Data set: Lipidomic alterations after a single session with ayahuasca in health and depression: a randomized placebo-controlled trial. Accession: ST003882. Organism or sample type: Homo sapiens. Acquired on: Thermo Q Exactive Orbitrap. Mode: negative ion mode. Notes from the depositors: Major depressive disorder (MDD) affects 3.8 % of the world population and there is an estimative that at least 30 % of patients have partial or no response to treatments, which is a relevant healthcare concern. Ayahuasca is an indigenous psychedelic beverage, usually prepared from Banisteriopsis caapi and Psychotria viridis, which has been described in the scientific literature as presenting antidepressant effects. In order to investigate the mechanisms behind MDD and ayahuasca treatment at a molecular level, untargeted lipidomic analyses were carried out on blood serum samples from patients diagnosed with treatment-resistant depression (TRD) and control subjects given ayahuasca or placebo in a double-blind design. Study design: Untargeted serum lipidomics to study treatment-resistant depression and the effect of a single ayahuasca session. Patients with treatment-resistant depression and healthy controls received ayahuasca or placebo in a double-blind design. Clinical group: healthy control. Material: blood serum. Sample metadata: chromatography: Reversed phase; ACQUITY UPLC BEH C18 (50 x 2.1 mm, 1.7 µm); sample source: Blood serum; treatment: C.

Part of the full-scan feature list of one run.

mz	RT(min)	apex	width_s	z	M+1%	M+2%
519.149	11.94	3.6e5	67	-	-	-
477.234	11.94	3.4e5	4	-	-	-
670.574	11.94	2.6e5	43	-	-	-
501.270	11.94	2.6e5	5	-	-	-
413.327	11.94	2.4e5	15	-	-	-
320.110	11.94	2.4e5	4	-	-	-
227.054	11.94	2.3e5	8	-	-	-
389.218	11.96	4.1e5	82	-	-	-
301.202	11.96	4.0e5	58	-	-	-
283.155	11.96	3.8e5	91	-	-	-
357.228	11.96	3.5e5	91	-	-	-
341.161	11.96	3.4e5	38	-	-	-
133.992	11.96	3.3e5	101	-	-	-
698.513	11.96	3.0e5	12	-	-	-
331.213	11.96	2.0e5	7	-	-	-
151.076	11.96	1.9e5	8	-	-	-
314.168	11.96	1.7e5	5	-	-	-
359.208	11.97	4.9e5	94	-	-	-
475.255	11.97	4.8e5	109	-	-	-
345.228	11.97	4.6e5	91	-	-	-
355.212	11.97	3.1e5	16	-	-	-
302.999	11.97	2.8e5	10	-	-	-
243.196	11.97	2.6e5	22	-	-	-
341.233	11.98	4.6e5	56	-	-	-
467.205	11.98	2.7e5	4	-	-	-
281.174	11.98	2.7e5	13	-	-	-
371.244	11.98	2.5e5	17	-	-	-
231.124	11.98	2.4e5	14	-	-	-
365.236	11.98	2.3e5	6	-	-	-
508.239	11.98	2.2e5	6	-	-	-
247.119	11.98	2.1e5	5	-	-	-
153.092	11.99	4.2e5	70	-	-	-
192.139	11.99	3.6e5	73	-	-	-
371.280	11.99	3.2e5	11	-	-	-
668.603	11.99	3.0e5	14	-	-	-
377.218	11.99	3.0e5	62	-	-	-
340.294	11.99	3.0e5	87	-	-	-
425.364	11.99	2.9e5	11	-	-	-
621.001	11.99	2.9e5	41	-	-	-
431.265	11.99	2.7e5	11	-	-	-
233.103	11.99	2.5e5	10	-	-	-
369.265	11.99	2.4e5	14	-	-	-
447.259	11.99	2.2e5	10	-	-	-
533.296	11.99	2.2e5	9	-	-	-
339.254	11.99	2.0e5	11	-	-	-
315.181	12.00	4.7e5	66	-	-	-
229.144	12.00	4.6e5	86	-	-	-
229.181	12.00	4.4e5	11	-	-	-
415.197	12.00	4.3e5	68	-	-	-
212.129	12.00	3.7e5	79	-	-	-
561.327	12.00	3.6e5	51	-	-	-
379.198	12.00	3.5e5	78	-	-	-
245.139	12.00	3.2e5	58	-	-	-
311.223	12.00	3.2e5	86	-	-	-
591.572	12.00	3.1e5	8	-	-	-
478.229	12.00	3.1e5	11	-	-	-
450.198	12.00	3.0e5	26	-	-	-
427.234	12.00	2.9e5	5	-	-	-
443.045	12.00	2.0e5	3	-	-	-
399.202	12.02	4.6e5	11	-	-	-
211.134	12.02	4.2e5	89	-	-	-
489.270	12.02	4.0e5	82	-	-	-
287.150	12.02	4.0e5	81	-	-	-
317.124	12.02	3.7e5	6	-	-	-
139.076	12.02	3.6e5	73	-	-	-
457.281	12.02	3.4e5	56	-	-	-
269.176	12.02	3.3e5	93	-	-	-
409.332	12.02	2.9e5	49	-	-	-
479.322	12.02	2.9e5	8	-	-	-
291.145	12.02	2.7e5	5	-	-	-
117.056	12.02	2.7e5	21	-	-	-
165.067	12.02	2.4e5	51	-	-	-
427.306	12.02	2.4e5	5	-	-	-
173.004	12.02	2.4e5	11	-	-	-
203.030	12.02	2.2e5	4	-	-	-
271.192	12.03	4.2e5	88	-	-	-
447.224	12.03	3.7e5	73	-	-	-
353.306	12.03	3.5e5	26	-	-	-
216.992	12.03	3.3e5	9	-	-	-
178.124	12.03	3.2e5	82	-	-	-
547.311	12.03	2.8e5	9	-	-	-
267.124	12.03	2.6e5	49	-	-	-
397.224	12.03	2.4e5	12	-	-	-
433.280	12.03	1.9e5	7	-	-	-
385.187	12.04	3.7e5	43	-	-	-
228.041	12.04	2.8e5	7	-	-	-
299.186	12.05	4.6e5	83	-	-	-
305.161	12.05	4.6e5	97	-	-	-
503.250	12.05	2.5e5	6	-	-	-
380.158	12.05	2.2e5	5	-	-	-
169.051	12.05	2.0e5	13	-	-	-
141.053	12.05	1.7e5	7	-	-	-
227.092	12.06	4.2e5	112	-	-	-
211.098	12.06	3.2e5	22	-	-	-
461.276	12.06	3.2e5	58	-	-	-
153.023	12.06	2.3e5	5	-	-	-
419.228	12.08	4.5e5	59	-	-	-
285.271	12.08	4.4e5	58	-	-	-
239.129	12.08	4.3e5	98	-	-	-
433.244	12.08	3.8e5	61	-	-	-
343.140	12.08	3.0e5	11	-	-	-
391.234	12.08	2.8e5	10	-	-	-
267.233	12.08	2.6e5	14	-	-	-
311.127	12.08	2.5e5	13	-	-	-
509.421	12.08	2.3e5	8	-	-	-
297.207	12.08	2.2e5	6	-	-	-
341.223	12.08	2.1e5	6	-	-	-
309.205	12.09	4.1e5	100	-	-	-
367.285	12.09	3.4e5	83	-	-	-
315.254	12.09	2.9e5	37	-	-	-
241.071	12.09	2.7e5	7	-	-	-
509.352	12.09	2.6e5	23	-	-	-
615.323	12.09	2.6e5	11	-	-	-
377.182	12.09	2.5e5	6	-	-	-
467.374	12.09	2.4e5	10	-	-	-
387.239	12.09	2.4e5	21	-	-	-
216.994	12.09	2.4e5	9	-	-	-
187.061	12.09	2.3e5	19	-	-	-
392.156	12.09	2.2e5	6	-	-	-
473.239	12.10	3.8e5	67	-	-	-
127.040	12.10	3.0e5	82	-	-	-
297.135	12.10	2.9e5	23	-	-	-
214.109	12.10	2.6e5	36	-	-	-
385.260	12.10	2.6e5	34	-	-	-
439.379	12.10	2.5e5	16	-	-	-
213.113	12.11	3.9e5	94	-	-	-
253.107	12.11	2.7e5	38	-	-	-
495.225	12.11	2.5e5	9	-	-	-
361.042	12.11	1.9e5	7	-	-	-
366.993	12.11	1.7e5	6	-	-	-
202.029	12.12	4.6e5	10	-	-	-
429.213	12.12	4.5e5	79	-	-	-
660.553	12.12	4.3e5	75	-	-	-
475.291	12.12	2.7e5	37	-	-	-
145.087	12.12	2.5e5	16	-	-	-
419.240	12.12	2.4e5	6	-	-	-
501.271	12.12	2.3e5	19	-	-	-
128.035	12.12	2.2e5	8	-	-	-
305.176	12.14	3.7e5	44	-	-	-
299.223	12.14	3.1e5	88	-	-	-
509.252	12.14	2.3e5	4	-	-	-
343.249	12.14	2.1e5	12	-	-	-
523.256	12.14	2.1e5	11	-	-	-
313.175	12.15	3.4e5	55	-	-	-
197.963	12.15	3.3e5	33	-	-	-
409.405	12.15	3.2e5	27	-	-	-
257.176	12.15	3.2e5	103	-	-	-
447.272	12.15	2.9e5	6	-	-	-
459.224	12.15	2.8e5	14	-	-	-
491.286	12.15	2.2e5	12	-	-	-
112.077	12.15	2.1e5	8	-	-	-
313.238	12.16	4.7e5	91	-	-	-
394.174	12.16	4.0e5	56	-	-	-
361.223	12.16	3.9e5	101	-	-	-
425.327	12.16	3.3e5	93	-	-	-
397.332	12.16	3.1e5	103	-	-	-
320.110	12.16	2.8e5	37	-	-	-
431.192	12.16	2.5e5	16	-	-	-
415.270	12.16	2.3e5	21	-	-	-
399.275	12.16	2.1e5	11	-	-	-
241.181	12.17	4.7e5	51	-	-	-
399.239	12.17	3.7e5	76	-	-	-
187.134	12.17	3.5e5	86	-	-	-
158.127	12.17	3.5e5	128	-	-	-
206.995	12.17	3.3e5	98	-	-	-
413.254	12.17	3.1e5	31	-	-	-
282.252	12.17	2.4e5	11	-	-	-
508.240	12.17	2.4e5	6	-	-	-
297.171	12.17	2.4e5	11	-	-	-
536.271	12.17	2.2e5	6	-	-	-
313.275	12.17	2.2e5	5	-	-	-
101.061	12.17	2.1e5	9	-	-	-
144.111	12.17	2.0e5	4	-	-	-
515.285	12.17	2.0e5	8	-	-	-
309.153	12.17	1.9e5	5	-	-	-
247.119	12.17	1.7e5	5	-	-	-
327.191	12.18	3.6e5	105	-	-	-
347.208	12.18	3.1e5	23	-	-	-
283.228	12.18	2.8e5	86	-	-	-
478.229	12.18	2.6e5	4	-	-	-
203.983	12.18	2.3e5	11	-	-	-
168.030	12.18	2.1e5	7	-	-	-
294.179	12.19	4.1e5	62	-	-	-
313.202	12.19	2.2e5	6	-	-	-
297.207	12.19	2.1e5	16	-	-	-
494.224	12.19	2.1e5	10	-	-	-
361.150	12.19	2.0e5	6	-	-	-
269.103	12.21	2.8e5	6	-	-	-
149.061	12.21	2.4e5	6	-	-	-
447.035	12.21	2.0e5	7	-	-	-
253.107	12.22	3.2e5	30	-	-	-
351.252	12.22	2.8e5	24	-	-	-
437.195	12.22	2.4e5	7	-	-	-
387.275	12.22	2.3e5	19	-	-	-
573.364	12.22	2.0e5	6	-	-	-
451.379	12.22	1.9e5	9	-	-	-
285.134	12.23	4.2e5	108	-	-	-
215.129	12.23	4.1e5	93	-	-	-
387.166	12.23	3.8e5	98	-	-	-
199.134	12.23	3.6e5	86	-	-	-
